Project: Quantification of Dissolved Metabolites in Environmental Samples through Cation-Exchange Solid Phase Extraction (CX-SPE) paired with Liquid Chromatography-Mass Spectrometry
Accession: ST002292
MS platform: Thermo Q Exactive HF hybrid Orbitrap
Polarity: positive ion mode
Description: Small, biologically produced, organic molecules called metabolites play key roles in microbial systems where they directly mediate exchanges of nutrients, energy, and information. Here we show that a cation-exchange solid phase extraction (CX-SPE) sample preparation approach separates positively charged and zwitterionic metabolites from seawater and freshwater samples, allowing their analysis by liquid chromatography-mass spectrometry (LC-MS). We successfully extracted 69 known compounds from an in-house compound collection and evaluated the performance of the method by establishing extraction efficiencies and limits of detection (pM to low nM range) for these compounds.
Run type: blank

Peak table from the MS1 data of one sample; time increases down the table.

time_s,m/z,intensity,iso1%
728,296.045,1.8e4,-
728,230.150,1.7e4,-
728,102.034,1.6e4,-
728,135.067,1.3e4,-
729,384.221,1.7e4,-
729,407.050,1.5e4,-
729,304.176,1.5e4,-
729,413.266,1.3e4,-
729,158.097,1.3e4,-
729,135.044,1.2e4,-
729,374.029,1.2e4,-
730,335.978,2.2e4,-
732,106.053,3.8e4,-
732,338.870,2.3e4,-
732,371.092,1.5e4,-
732,474.894,1.6e4,-
733,300.885,7.1e4,-
733,62.049,1.3e4,-
733,155.082,1.2e4,-
734,201.033,3.0e4,-
734,276.895,2.2e4,-
734,536.165,1.3e4,-
734,116.082,1.3e4,-
735,356.881,3.8e4,-
735,240.918,3.7e4,-
735,122.060,1.6e4,-
736,218.936,7.8e4,-
736,161.129,4.7e4,-
736,378.863,2.7e4,-
736,304.900,1.7e4,-
736,360.852,1.4e4,-
737,369.101,1.3e4,-
738,262.900,1.4e4,-
739,452.321,1.4e4,-
740,354.026,1.4e4,-
740,98.985,1.4e4,-
740,154.086,1.3e4,-
744,133.064,2.3e4,-
744,318.900,1.8e4,-
745,384.221,1.7e4,-
